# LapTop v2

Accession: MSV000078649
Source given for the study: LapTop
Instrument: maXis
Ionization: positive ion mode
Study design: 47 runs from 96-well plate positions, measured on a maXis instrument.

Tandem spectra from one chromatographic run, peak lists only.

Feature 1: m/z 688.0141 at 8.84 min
|m/z (Th)|I|
|---:|---:|
|685.4346|999|
|686.4359|862|
|686.1838|358|
|445.3071|305|
|617.4255|291|
|431.2707|255|
|401.2344|227|
|403.2440|224|
|226.9473|201|
|485.3469|199|
|617.4669|185|
|621.3395|185|
|214.1552|168|
|265.9681|168|
|233.0909|165|
|667.4407|165|
|601.4307|157|
|671.9694|157|
|541.6948|154|
|243.9511|151|
|685.5362|151|
|106.8628|148|

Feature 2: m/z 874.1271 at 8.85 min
|m/z (Th)|I|
|---:|---:|
|226.9495|999|
|362.9242|816|
|870.9008|744|
|430.9126|709|
|870.6451|591|
|265.9620|571|
|844.0809|561|
|869.6331|489|
|843.5881|464|
|872.5966|459|
|871.2577|454|
|871.2999|418|
|871.0985|403|
|871.6900|403|
|829.5315|352|
|844.5864|331|
|829.5773|316|
|871.6114|316|
|870.6042|311|
|673.8815|301|
|382.1782|296|
|845.0949|296|

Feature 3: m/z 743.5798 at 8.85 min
|m/z (Th)|I|
|---:|---:|
|741.5069|999|
|485.2920|719|
|226.9524|677|
|200.9475|462|
|700.0001|439|
|741.5482|411|
|487.3228|402|
|265.9694|383|
|129.9881|369|
|158.9594|359|
|681.8051|332|
|486.2972|304|
|353.2746|299|
|445.2687|294|
|726.9558|285|
|737.4654|280|
|371.2518|275|
|282.1911|266|
|641.9147|266|
|686.1425|266|
|704.1153|261|
|223.0994|257|

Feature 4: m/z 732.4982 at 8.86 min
|m/z (Th)|I|
|---:|---:|
|698.4845|999|
|698.9835|569|
|699.4907|413|
|226.9514|175|
|729.4711|154|
|699.9781|133|
|730.5428|122|
|729.5217|121|
|705.8022|98|
|730.4712|93|
|362.9210|87|
|699.2479|82|
|730.7974|75|
|715.6976|74|
|725.2147|72|
|417.2280|69|
|474.9405|69|
|704.9651|69|
|430.9113|67|
|666.5372|67|
|461.2760|65|
|695.6819|64|

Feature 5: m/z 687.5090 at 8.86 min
|m/z (Th)|I|
|---:|---:|
|685.4361|999|
|685.4987|691|
|687.5146|613|
|173.1502|470|
|485.3588|265|
|158.9644|255|
|231.2012|252|
|226.9539|249|
|684.5024|237|
|684.4491|230|
|683.9662|227|
|684.1281|218|
|601.4138|199|
|103.9434|196|
|263.1484|196|
|401.2235|193|
|664.4390|187|
|420.2393|180|
|660.6614|177|
|131.8614|171|
|142.9347|171|
|215.1605|171|

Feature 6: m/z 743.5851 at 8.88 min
|m/z (Th)|I|
|---:|---:|
|226.9506|999|
|741.5505|910|
|265.9673|771|
|487.3183|683|
|741.5193|619|
|485.2896|506|
|488.3310|474|
|741.8621|436|
|270.9772|430|
|460.2791|417|
|129.9850|405|
|693.9896|405|
|490.3008|398|
|719.8167|398|
|722.1395|392|
|741.5961|392|
|648.3605|386|
|450.9352|379|
|725.1566|379|
|176.0788|373|
|739.5114|373|
|718.2543|354|

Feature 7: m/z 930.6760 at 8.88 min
|m/z (Th)|I|
|---:|---:|
|226.9506|999|
|927.6782|852|
|508.9423|650|
|362.9322|566|
|928.6643|552|
|917.8452|531|
|226.9858|524|
|620.4828|503|
|928.4793|482|
|420.8882|447|
|917.7307|419|
|927.7957|405|
|739.4495|398|
|449.2772|391|
|916.7310|384|
|488.9368|377|
|867.1035|370|
|929.1035|370|
|185.1325|363|
|391.1805|363|
|899.6119|363|
|309.9862|356|

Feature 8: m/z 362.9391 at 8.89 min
|m/z (Th)|I|
|---:|---:|
|226.9552|999|
|158.9629|736|
|361.2616|245|
|305.1317|237|
|179.0946|228|
|90.9800|223|
|189.1368|223|
|209.1132|206|
|226.7980|206|
|273.1716|197|
|361.2355|193|
|282.1379|180|
|360.0953|180|
|347.1495|175|
|180.0859|171|
|331.2259|171|
|191.0753|166|
|228.0692|166|
|91.0537|162|
|114.0411|158|
|159.9701|158|
|227.9765|153|

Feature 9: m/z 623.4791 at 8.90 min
|m/z (Th)|I|
|---:|---:|
|211.0944|999|
|621.4318|654|
|212.1021|642|
|149.1336|581|
|620.4747|569|
|159.1136|545|
|226.9568|496|
|159.1294|484|
|621.4676|406|
|150.9972|357|
|396.3737|357|
|620.9080|357|
|312.3048|333|
|174.1421|321|
|582.4036|321|
|607.9451|321|
|133.1070|315|
|394.2148|315|
|553.3705|315|
|188.9263|309|
|341.3531|309|
|496.3077|309|

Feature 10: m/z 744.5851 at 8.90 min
|m/z (Th)|I|
|---:|---:|
|226.9500|999|
|158.9637|451|
|487.3221|392|
|265.9659|349|
|683.9781|349|
|719.4540|349|
|729.4655|349|
|301.1672|344|
|697.3464|333|
|718.1425|317|
|245.8269|312|
|445.2063|306|
|741.6060|306|
|742.5863|306|
|612.9222|290|
|741.4880|290|
|741.5509|290|
|129.9886|279|
|258.1467|279|
|485.2834|279|
|292.9995|274|
|473.3518|274|

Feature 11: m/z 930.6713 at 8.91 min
|m/z (Th)|I|
|---:|---:|
|226.9531|999|
|928.6732|569|
|927.6912|565|
|927.6340|553|
|928.7128|515|
|645.4472|353|
|903.9211|342|
|420.8719|281|
|786.5802|273|
|440.9409|242|
|147.1223|238|
|910.9600|238|
|205.7765|231|
|362.9339|219|
|862.7465|219|
|892.5732|211|
|901.3103|211|
|508.9351|208|
|513.4025|208|
|867.5662|208|
|905.6088|208|
|907.5719|204|

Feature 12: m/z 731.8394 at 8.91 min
|m/z (Th)|I|
|---:|---:|
|698.4840|999|
|698.9861|899|
|729.5306|509|
|645.4465|419|
|699.4894|362|
|320.8686|277|
|699.9910|272|
|646.4517|251|
|728.4538|230|
|728.6883|194|
|158.9606|173|
|715.4646|170|
|694.6289|159|
|663.5276|149|
|729.4256|149|
|335.1904|142|
|489.8034|142|
|697.9960|142|
|707.8094|142|
|530.8782|140|
|690.1288|140|
|711.4064|140|

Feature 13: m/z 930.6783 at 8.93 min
|m/z (Th)|I|
|---:|---:|
|927.7027|999|
|927.6821|992|
|928.6539|943|
|226.9561|900|
|927.6379|830|
|448.9103|675|
|928.7071|619|
|903.6276|584|
|928.9333|577|
|401.9315|549|
|265.9701|507|
|926.5933|478|
|615.1590|472|
|926.6527|457|
|429.7091|429|
|890.9396|429|
|333.2052|415|
|583.3971|415|
|774.7338|415|
|906.7088|415|
|914.0951|415|
|402.2306|408|

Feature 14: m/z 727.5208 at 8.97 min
|m/z (Th)|I|
|---:|---:|
|727.5103|999|
|725.5041|462|
|725.1715|354|
|685.4261|295|
|724.8314|278|
|725.8383|240|
|262.2539|201|
|226.9483|160|
|724.9844|145|
|723.5726|143|
|686.4285|142|
|698.5033|137|
|362.9292|130|
|693.4922|127|
|365.1279|120|
|718.9739|120|
|726.0087|118|
|724.1453|109|
|333.2453|107|
|610.6005|107|
|723.4653|107|
|184.8918|105|

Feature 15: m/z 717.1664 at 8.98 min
|m/z (Th)|I|
|---:|---:|
|715.5019|999|
|226.9497|662|
|713.4850|468|
|715.5506|370|
|197.9701|293|
|714.4779|271|
|265.9582|267|
|249.1179|260|
|713.5449|238|
|699.3328|234|
|449.3067|227|
|362.2154|223|
|714.2377|223|
|714.5168|223|
|704.9606|212|
|713.1258|205|
|695.8033|201|
|375.9608|198|
|479.7549|198|
|654.4256|194|
|690.5049|194|
|691.4510|194|

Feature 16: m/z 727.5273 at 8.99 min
|m/z (Th)|I|
|---:|---:|
|725.1720|999|
|685.4370|764|
|724.8326|504|
|725.5085|492|
|686.4393|387|
|705.4626|297|
|702.8029|294|
|725.9891|281|
|702.4727|266|
|226.9489|241|
|698.4778|241|
|287.8349|226|
|304.9650|226|
|693.7008|210|
|724.5496|207|
|725.8197|207|
|659.4535|201|
|725.5612|195|
|129.9866|192|
|632.5234|192|
|723.5069|192|
|448.5399|189|

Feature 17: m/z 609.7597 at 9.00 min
|m/z (Th)|I|
|---:|---:|
|607.4912|999|
|270.9755|778|
|591.1339|755|
|607.5725|662|
|129.9880|651|
|589.7598|628|
|158.9734|616|
|332.1101|616|
|336.9694|616|
|339.0534|616|
|545.3397|616|
|550.4320|581|
|529.6602|570|
|265.9692|534|
|307.9588|534|
|409.2527|534|
|227.9495|523|
|465.0084|523|
|519.3312|511|
|340.7692|500|
|523.3268|488|

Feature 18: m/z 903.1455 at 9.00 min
|m/z (Th)|I|
|---:|---:|
|226.9514|999|
|362.9273|651|
|294.9395|500|
|498.8930|461|
|899.6395|430|
|430.9144|364|
|900.6805|321|
|900.5970|310|
|566.8903|306|
|854.2104|279|
|872.6183|279|
|265.9651|259|
|770.8452|259|
|800.9904|259|
|494.2675|256|
|848.5415|248|
|554.9153|225|
|872.3343|225|
|763.1487|217|
|879.0787|217|
|776.2518|213|
|852.9265|213|

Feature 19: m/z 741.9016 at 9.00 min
|m/z (Th)|I|
|---:|---:|
|362.9241|999|
|265.9658|954|
|226.9563|928|
|485.2857|696|
|469.9157|508|
|739.5419|482|
|738.4802|455|
|158.9622|433|
|718.1265|428|
|739.4857|410|
|738.5950|366|
|740.1548|321|
|739.8593|303|
|720.4749|294|
|700.7798|290|
|738.5167|290|
|721.4717|277|
|538.8900|268|
|738.7825|268|
|402.9331|263|
|487.3082|263|
|676.8043|263|

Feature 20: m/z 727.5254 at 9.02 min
|m/z (Th)|I|
|---:|---:|
|724.8392|999|
|685.4344|822|
|725.1696|719|
|725.4899|506|
|686.4437|359|
|682.6971|264|
|691.4614|240|
|158.9648|223|
|226.9518|223|
|725.5856|220|
|702.4724|212|
|723.5025|210|
|623.1111|201|
|723.5696|201|
|705.7632|191|
|714.4670|188|
|304.9743|185|
|488.8531|185|
|718.4747|182|
|659.4747|174|
|705.1348|174|
|417.2192|166|

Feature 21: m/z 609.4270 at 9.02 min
|m/z (Th)|I|
|---:|---:|
|226.9531|999|
|607.4915|978|
|129.9862|799|
|265.9620|747|
|301.1430|704|
|606.5156|662|
|280.8700|642|
|591.6542|642|
|336.9291|631|
|266.9851|620|
|183.1033|610|
|262.1527|610|
|606.1908|610|
|546.3802|599|
|267.1866|536|
|537.9161|494|
|590.0590|494|
|329.2099|484|
|337.9958|473|
|365.1392|473|
|158.9644|463|
|277.1696|463|

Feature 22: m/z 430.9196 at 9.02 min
|m/z (Th)|I|
|---:|---:|
|158.9640|999|
|226.9489|746|
|429.3081|226|
|151.9639|171|
|294.9380|149|
|298.9694|143|
|429.3796|138|
|403.1964|129|
|333.1218|127|
|227.9554|124|
|311.2829|116|
|364.9948|116|
|151.1267|113|
|362.9424|113|
|371.2444|113|
|373.2780|110|
|429.3383|110|
|231.1007|107|
|261.1106|107|
|177.0433|105|
|239.0994|102|
|303.1894|102|

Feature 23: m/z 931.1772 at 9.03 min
|m/z (Th)|I|
|---:|---:|
|927.6939|999|
|929.6738|918|
|928.7111|884|
|929.6170|676|
|226.9499|653|
|469.9295|439|
|595.8796|433|
|362.9217|404|
|401.9237|387|
|926.6605|381|
|873.3038|375|
|370.2642|358|
|840.8715|352|
|430.8973|341|
|810.1846|335|
|889.2252|335|
|488.8910|329|
|589.4505|329|
|848.8887|323|
|872.2228|318|
|929.4960|312|
|566.8823|306|

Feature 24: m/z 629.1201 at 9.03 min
|m/z (Th)|I|
|---:|---:|
|609.7450|999|
|226.9509|677|
|317.2122|535|
|609.4075|516|
|564.4135|438|
|611.9135|432|
|626.7050|432|
|543.6551|419|
|613.1473|400|
|627.4735|393|
|610.7605|380|
|489.3105|374|
|609.0780|367|
|610.4134|367|
|627.5345|367|
|559.0311|361|
|625.9385|354|
|329.2135|329|
|424.2564|322|
|238.7387|316|
|345.1941|316|
|487.3900|316|

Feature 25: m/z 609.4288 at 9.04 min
|m/z (Th)|I|
|---:|---:|
|265.9622|999|
|607.4786|415|
|226.9567|347|
|129.9842|326|
|590.4065|317|
|427.8807|267|
|591.1170|258|
|159.9800|254|
|589.7421|254|
|585.4055|250|
|200.9565|241|
|393.3427|229|
|396.3415|212|
|423.2491|212|
|588.7310|212|
|269.0816|207|
|583.3777|207|
|212.0796|203|
|270.1755|203|
|349.2309|199|
|121.9855|195|
|505.3770|195|

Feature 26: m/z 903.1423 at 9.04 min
|m/z (Th)|I|
|---:|---:|
|362.9248|999|
|226.9524|961|
|559.5151|666|
|430.9104|572|
|900.6268|483|
|899.5762|459|
|873.0997|417|
|634.8766|361|
|498.8958|352|
|899.6437|338|
|900.7045|319|
|566.8890|314|
|858.5218|305|
|294.9387|296|
|158.9631|291|
|238.9475|286|
|699.4847|277|
|901.3750|277|
|898.6697|263|
|842.6249|253|
|621.8998|248|
|191.0009|244|

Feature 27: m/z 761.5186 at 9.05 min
|m/z (Th)|I|
|---:|---:|
|727.5009|999|
|728.0065|475|
|226.9525|303|
|728.5076|299|
|758.5900|282|
|759.5648|185|
|265.9629|183|
|692.5124|164|
|757.5672|164|
|266.9590|148|
|729.0095|131|
|756.2745|127|
|703.4929|118|
|343.2181|115|
|726.4852|111|
|349.7179|109|
|692.5559|109|
|198.9672|107|
|759.2495|107|
|430.9151|103|
|684.4299|102|
|726.9929|102|

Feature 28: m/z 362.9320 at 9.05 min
|m/z (Th)|I|
|---:|---:|
|158.9650|999|
|226.9501|887|
|90.9777|619|
|243.0999|544|
|160.9675|395|
|361.1561|388|
|361.2227|365|
|119.0818|328|
|277.1330|320|
|361.2771|313|
|350.0676|306|
|227.9637|291|
|345.1735|283|
|163.0456|276|
|361.0919|276|
|357.8156|253|
|228.9441|246|
|194.2078|239|
|330.0473|224|
|360.2157|224|
|321.1628|201|
|361.1902|201|

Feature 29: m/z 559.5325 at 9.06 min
|m/z (Th)|I|
|---:|---:|
|557.4444|999|
|493.2288|753|
|510.3023|692|
|511.9973|692|
|200.1078|676|
|545.3720|676|
|555.5805|676|
|218.9547|661|
|227.1964|661|
|337.1190|630|
|457.3809|630|
|226.9600|615|
|107.9635|584|
|224.2416|584|
|233.1182|584|
|196.9780|569|
|290.0522|569|
|338.8994|569|
|557.8890|569|
|292.8292|553|
|184.8809|522|
|249.1523|522|

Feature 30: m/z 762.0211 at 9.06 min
|m/z (Th)|I|
|---:|---:|
|727.5039|999|
|728.5057|795|
|728.0050|611|
|726.5037|197|
|265.9577|186|
|758.4984|162|
|758.5840|151|
|352.8931|142|
|556.8749|131|
|362.9196|125|
|226.9505|118|
|718.7231|114|
|704.0841|112|
|758.6941|110|
|144.0152|109|
|730.0108|109|
|331.1539|107|
|461.4429|107|
|506.1868|105|
|706.1382|105|
|687.7431|101|
|420.8839|99|

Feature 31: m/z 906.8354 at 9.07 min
|m/z (Th)|I|
|---:|---:|
|903.1216|999|
|902.6212|595|
|903.6249|585|
|362.9290|518|
|430.9148|497|
|226.9514|481|
|904.1287|390|
|905.1408|255|
|904.6390|248|
|566.8926|198|
|634.8934|193|
|905.0989|160|
|498.9035|153|
|469.9311|149|
|902.7070|140|
|599.4399|130|
|605.9045|126|
|838.7795|123|
|862.1094|123|
|905.2599|123|
|702.8569|121|
|904.9148|121|

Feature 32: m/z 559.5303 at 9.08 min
|m/z (Th)|I|
|---:|---:|
|216.9261|999|
|211.9408|733|
|158.9631|683|
|317.2228|620|
|557.4194|594|
|452.3297|569|
|153.8943|556|
|275.1438|556|
|233.1124|544|
|500.3649|506|
|287.1502|493|
|464.4637|493|
|305.2114|481|
|495.5678|468|
|217.0784|455|
|68.9181|443|
|207.0964|443|
|152.9583|430|
|321.0667|430|
|323.3512|430|
|542.4362|430|
|226.9507|417|

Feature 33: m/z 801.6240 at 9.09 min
|m/z (Th)|I|
|---:|---:|
|226.9522|999|
|799.6082|741|
|799.6766|734|
|362.9271|702|
|547.3620|616|
|798.5413|609|
|430.9014|546|
|755.5095|507|
|728.7883|484|
|731.6934|484|
|633.9091|445|
|639.8662|445|
|785.5651|445|
|216.0980|421|
|784.1054|414|
|799.0031|414|
|252.9807|406|
|315.1754|406|
|387.1788|406|
|655.5704|406|
|746.1263|406|
|743.4562|398|

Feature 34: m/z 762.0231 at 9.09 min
|m/z (Th)|I|
|---:|---:|
|727.5057|999|
|728.0137|675|
|729.0175|314|
|758.5801|208|
|759.5834|188|
|728.5103|171|
|760.5217|123|
|743.2285|122|
|158.9681|101|
|216.9168|97|
|759.5484|91|
|759.1842|85|
|749.2639|84|
|759.5028|84|
|745.5072|80|
|425.1867|76|
|639.9366|74|
|726.4979|74|
|757.5571|74|
|626.9139|72|
|729.2235|72|
|743.9822|70|

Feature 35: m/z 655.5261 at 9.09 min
|m/z (Th)|I|
|---:|---:|
|609.4215|999|
|629.1002|963|
|653.5282|792|
|245.9328|549|
|129.9978|504|
|243.9441|495|
|347.2643|495|
|623.4334|495|
|158.9732|477|
|265.9607|468|
|590.0879|468|
|226.9529|450|
|252.1116|450|
|184.9005|441|
|227.1964|441|
|331.2190|441|
|637.6949|441|
|160.1185|423|
|624.3821|423|
|163.1117|414|
|197.9744|414|
|540.8997|405|

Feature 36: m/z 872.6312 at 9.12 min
|m/z (Th)|I|
|---:|---:|
|226.9516|999|
|430.9138|569|
|870.6201|502|
|702.8546|358|
|566.8877|354|
|362.9295|345|
|433.9369|332|
|869.6447|314|
|294.9356|300|
|828.5652|296|
|809.7717|291|
|605.8965|287|
|871.0928|282|
|737.5797|278|
|842.5772|264|
|401.9457|251|
|498.9099|251|
|447.9083|237|
|673.8688|237|
|336.1887|233|
|794.5142|233|
|369.3007|224|

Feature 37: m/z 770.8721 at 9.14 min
|m/z (Th)|I|
|---:|---:|
|226.9532|999|
|430.9144|680|
|362.9262|485|
|769.2589|313|
|294.9410|257|
|766.8615|201|
|498.8930|185|
|768.1840|182|
|768.5199|176|
|265.9636|170|
|734.5204|147|
|309.6887|139|
|757.4626|129|
|741.4951|126|
|768.8502|126|
|431.9260|124|
|750.4733|122|
|750.8304|122|
|703.5253|120|
|728.7384|120|
|751.4864|118|
|753.2488|118|

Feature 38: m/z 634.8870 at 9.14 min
|m/z (Th)|I|
|---:|---:|
|226.9524|999|
|609.4031|330|
|158.9648|257|
|362.9276|255|
|430.9181|179|
|321.2354|177|
|129.9905|173|
|631.9435|163|
|609.7587|141|
|631.4872|141|
|591.1322|135|
|599.1465|135|
|264.2047|131|
|228.9504|127|
|602.1585|127|
|631.4511|125|
|632.4893|121|
|347.2148|119|
|610.0754|113|
|568.3892|105|
|213.1266|103|
|493.4677|103|

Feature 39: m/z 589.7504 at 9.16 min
|m/z (Th)|I|
|---:|---:|
|587.4993|999|
|587.5397|999|
|304.9788|802|
|252.8669|772|
|149.0194|712|
|276.1641|712|
|251.1275|697|
|202.1667|681|
|279.1098|681|
|565.6851|681|
|586.8993|681|
|184.8863|666|
|266.1378|666|
|587.0391|666|
|165.9303|636|
|354.8915|636|
|270.9837|620|
|358.1394|606|
|454.9134|606|
|472.9321|606|
|324.2173|590|
|388.8358|590|

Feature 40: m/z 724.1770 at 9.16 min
|m/z (Th)|I|
|---:|---:|
|721.5777|999|
|685.4290|895|
|722.5708|804|
|720.7917|765|
|226.9501|714|
|722.5106|675|
|722.4908|597|
|721.9791|578|
|365.1275|571|
|721.5243|558|
|721.2395|519|
|721.7066|474|
|686.4476|454|
|397.2775|435|
|623.9103|428|
|701.1693|409|
|304.9649|402|
|698.1185|376|
|693.4335|370|
|702.8265|370|
|351.1663|363|
|718.3502|357|

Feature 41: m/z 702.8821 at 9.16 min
|m/z (Th)|I|
|---:|---:|
|226.9515|999|
|430.9092|305|
|362.9280|265|
|699.5032|162|
|265.9673|153|
|294.9381|148|
|633.5071|147|
|699.4847|123|
|700.5258|123|
|447.2688|122|
|405.2235|120|
|699.5197|118|
|683.1772|115|
|689.5541|112|
|158.9628|110|
|401.9416|102|
|583.8682|102|
|676.7523|100|
|670.0901|98|
|570.4010|95|
|666.4556|88|
|417.2265|87|

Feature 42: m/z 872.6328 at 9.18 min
|m/z (Th)|I|
|---:|---:|
|226.9519|999|
|158.9636|559|
|430.9117|477|
|869.6470|463|
|870.5923|413|
|498.9012|327|
|265.9606|318|
|469.9328|313|
|870.6562|309|
|849.2650|300|
|344.7414|282|
|741.8706|273|
|869.7245|263|
|314.9988|259|
|539.3513|259|
|771.4715|254|
|839.0960|254|
|846.8968|254|
|208.1250|250|
|783.8268|241|
|566.9246|236|
|578.2306|236|

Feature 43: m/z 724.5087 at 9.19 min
|m/z (Th)|I|
|---:|---:|
|722.4739|999|
|685.4345|909|
|226.9490|889|
|686.4358|710|
|721.5554|682|
|722.5454|675|
|721.5763|641|
|722.8288|468|
|577.1456|462|
|710.7005|455|
|173.0938|448|
|696.9416|448|
|721.7228|448|
|722.5895|448|
|721.4964|441|
|684.1752|427|
|702.4543|420|
|382.2096|406|
|397.2692|406|
|689.4858|406|
|722.2297|406|
|343.9923|400|

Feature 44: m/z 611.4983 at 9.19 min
|m/z (Th)|I|
|---:|---:|
|609.4090|999|
|609.7466|733|
|609.4915|277|
|589.7391|178|
|609.4814|174|
|265.9527|163|
|609.3471|149|
|605.2704|125|
|174.1603|109|
|589.3991|109|
|579.9055|105|
|129.9888|96|
|590.0650|96|
|184.8970|94|
|331.2044|92|
|573.3015|92|
|596.7924|92|
|608.7441|92|
|608.8030|89|
|485.0307|87|
|495.2977|87|
|180.1072|83|

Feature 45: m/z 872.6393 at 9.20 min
|m/z (Th)|I|
|---:|---:|
|226.9509|999|
|362.9289|610|
|870.6638|436|
|869.5971|396|
|869.6565|389|
|401.9467|363|
|469.9253|349|
|430.9070|341|
|265.9674|294|
|813.1869|280|
|566.8868|251|
|812.4555|243|
|51.9055|240|
|860.3292|240|
|761.6106|236|
|294.9437|229|
|134.9022|225|
|836.4194|218|
|845.8896|218|
|858.0325|218|
|227.9591|214|
|498.8883|214|

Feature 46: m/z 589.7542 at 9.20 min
|m/z (Th)|I|
|---:|---:|
|561.1957|999|
|587.5486|944|
|265.9624|860|
|208.0618|832|
|262.1429|832|
|293.2137|791|
|587.4169|735|
|231.1157|721|
|203.0610|680|
|301.2015|680|
|289.1722|652|
|297.1805|638|
|315.1929|610|
|587.4493|596|
|317.9173|583|
|307.1880|569|
|541.3990|569|
|189.0847|555|
|449.3274|555|
|287.2074|541|
|311.0056|541|
|587.3527|541|

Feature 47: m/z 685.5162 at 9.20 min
|m/z (Th)|I|
|---:|---:|
|401.2284|999|
|402.2305|159|
|226.9454|116|
|561.3700|106|
|682.4388|104|
|683.0104|99|
|375.2167|96|
|628.7623|96|
|662.7794|96|
|662.1038|94|
|672.7176|91|
|683.5432|89|
|239.1259|88|
|655.4225|88|
|508.2378|86|
|149.0679|85|
|369.0596|85|
|599.5013|83|
|643.4929|83|
|506.0747|81|
|271.9140|80|
|350.1681|78|

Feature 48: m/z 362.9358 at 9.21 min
|m/z (Th)|I|
|---:|---:|
|226.9520|999|
|158.9639|511|
|243.1092|444|
|157.1056|333|
|252.1049|294|
|289.1282|294|
|305.1349|294|
|307.1355|283|
|295.1511|266|
|90.9739|255|
|361.2939|250|
|233.1457|233|
|361.2718|233|
|150.0528|228|
|229.0043|228|
|308.7757|228|
|129.9911|222|
|267.1182|205|
|330.8101|205|
|336.1957|194|
|361.1373|194|
|361.2391|194|

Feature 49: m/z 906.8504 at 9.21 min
|m/z (Th)|I|
|---:|---:|
|226.9521|999|
|903.1279|525|
|903.6765|423|
|158.9646|420|
|904.6719|361|
|430.9109|343|
|874.1121|336|
|902.6390|287|
|362.9271|279|
|873.0958|259|
|873.6087|179|
|872.6228|164|
|880.5880|161|
|902.6213|159|
|325.6545|154|
|294.9380|149|
|570.8899|143|
|523.4173|141|
|799.5439|141|
|647.4007|138|
|836.0457|138|
|860.9125|138|

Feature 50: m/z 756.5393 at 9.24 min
|m/z (Th)|I|
|---:|---:|
|226.9532|999|
|265.9634|881|
|754.1873|664|
|736.1639|559|
|753.5800|559|
|754.4944|552|
|486.9030|496|
|248.1615|433|
|362.9220|433|
|722.4709|433|
|753.5278|433|
|752.9792|419|
|725.5178|405|
|754.2369|405|
|653.4138|398|
|735.7338|398|
|685.4583|391|
|752.1739|391|
|127.0940|384|
|707.4286|384|
|332.2551|377|
|430.9170|377|

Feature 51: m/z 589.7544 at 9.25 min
|m/z (Th)|I|
|---:|---:|
|587.4364|999|
|587.5502|789|
|583.9020|684|
|249.1493|662|
|569.1148|631|
|572.5594|610|
|261.0400|589|
|584.6423|536|
|236.9814|526|
|277.1830|515|
|331.1396|505|
|521.4225|494|
|159.9626|484|
|250.9228|473|
|345.2515|473|
|366.7714|463|
|566.8920|463|
|463.9670|452|
|519.4445|452|
|587.2561|452|
|261.1555|442|

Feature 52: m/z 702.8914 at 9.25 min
|m/z (Th)|I|
|---:|---:|
|226.9528|999|
|362.9237|390|
|265.9621|387|
|430.9123|379|
|158.9660|265|
|227.9586|254|
|700.4954|222|
|687.9417|212|
|699.4624|190|
|294.9320|148|
|365.1334|144|
|682.9280|142|
|579.4417|140|
|677.1251|138|
|561.3800|127|
|668.0072|127|
|686.1829|123|
|700.0063|121|
|699.7170|119|
|699.4935|116|
|673.0949|114|
|679.0152|114|

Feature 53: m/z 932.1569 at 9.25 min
|m/z (Th)|I|
|---:|---:|
|930.6560|999|
|929.6640|754|
|932.1455|656|
|226.9527|459|
|928.7245|283|
|430.9031|277|
|927.6954|271|
|351.2112|233|
|895.1019|224|
|929.2343|206|
|277.9748|185|
|257.9487|170|
|930.1481|161|
|929.0917|158|
|891.2609|155|
|162.0266|149|
|413.2088|149|
|487.9217|146|
|809.8475|146|
|877.6349|146|
|387.2377|143|
|618.9137|143|

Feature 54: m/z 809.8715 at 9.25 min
|m/z (Th)|I|
|---:|---:|
|226.9535|999|
|265.9659|431|
|362.9226|402|
|469.9172|376|
|807.0604|372|
|401.9370|354|
|806.5526|354|
|807.5753|269|
|751.5142|240|
|783.8361|240|
|148.9345|232|
|790.7800|229|
|750.9800|225|
|807.5522|221|
|389.7149|214|
|431.9260|206|
|772.2844|206|
|141.8494|203|
|780.0295|203|
|795.4844|203|
|807.1030|203|
|430.9127|199|

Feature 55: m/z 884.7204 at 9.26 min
|m/z (Th)|I|
|---:|---:|
|881.6734|999|
|226.9497|705|
|882.6636|611|
|430.9061|589|
|265.9670|532|
|881.7950|532|
|880.6323|481|
|760.5580|446|
|858.2377|438|
|435.2926|395|
|704.9713|395|
|304.9946|388|
|323.6913|388|
|829.5445|388|
|636.0493|381|
|857.2531|381|
|108.0897|374|
|304.9737|374|
|508.9222|366|
|537.9118|366|
|362.9281|359|
|692.3823|359|

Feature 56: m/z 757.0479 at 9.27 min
|m/z (Th)|I|
|---:|---:|
|755.5222|999|
|226.9522|806|
|727.5206|453|
|754.4922|442|
|753.5364|289|
|754.5751|284|
|265.9591|271|
|741.2350|260|
|158.9667|241|
|736.1421|238|
|445.2564|220|
|401.9420|212|
|725.5061|209|
|243.9374|204|
|754.1470|190|
|736.4971|185|
|741.8541|185|
|753.5027|182|
|740.0388|171|
|721.7171|169|
|722.0430|166|
|708.3383|163|

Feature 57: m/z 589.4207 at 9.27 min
|m/z (Th)|I|
|---:|---:|
|587.5147|999|
|261.1422|931|
|587.4548|920|
|587.8846|707|
|587.2365|628|
|317.9032|606|
|418.2485|595|
|565.8221|595|
|587.0493|584|
|351.2296|550|
|297.9730|528|
|218.9223|516|
|296.0230|516|
|310.3678|516|
|189.0848|505|
|227.1574|505|
|467.2923|505|
|586.8847|505|
|265.9654|494|
|310.1822|494|
|587.5466|494|
|251.0455|483|

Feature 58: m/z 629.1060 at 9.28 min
|m/z (Th)|I|
|---:|---:|
|629.0976|999|
|625.5002|263|
|158.9649|254|
|626.4957|252|
|627.5521|157|
|589.4698|150|
|625.4112|148|
|265.9561|143|
|226.9472|139|
|179.0253|136|
|627.0734|136|
|609.4147|116|
|347.2124|111|
|485.8064|111|
|367.2054|109|
|329.2351|107|
|486.9291|107|
|531.4554|107|
|594.4193|107|
|626.3995|104|
|223.0847|102|
|255.9404|102|

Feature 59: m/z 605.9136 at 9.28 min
|m/z (Th)|I|
|---:|---:|
|347.2262|999|
|603.4509|676|
|603.4072|491|
|265.9624|376|
|158.9597|367|
|226.9509|349|
|602.9161|349|
|604.3609|310|
|603.4869|305|
|595.8796|300|
|129.9884|292|
|604.0676|283|
|289.1723|252|
|266.2318|248|
|197.9799|243|
|221.9693|243|
|317.9210|234|
|602.4239|230|
|228.9563|225|
|241.9727|221|
|348.2215|221|
|480.3648|221|

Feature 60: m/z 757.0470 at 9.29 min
|m/z (Th)|I|
|---:|---:|
|755.5226|999|
|754.5120|726|
|753.8077|365|
|736.1572|326|
|736.4869|298|
|755.1547|276|
|216.9290|269|
|727.5013|255|
|736.8350|252|
|754.5637|252|
|704.4798|248|
|420.8797|241|
|533.6581|234|
|740.9639|230|
|755.0870|230|
|727.0478|223|
|401.9341|220|
|738.9894|220|
|719.2136|216|
|724.2836|216|
|743.2501|216|
|754.7302|216|
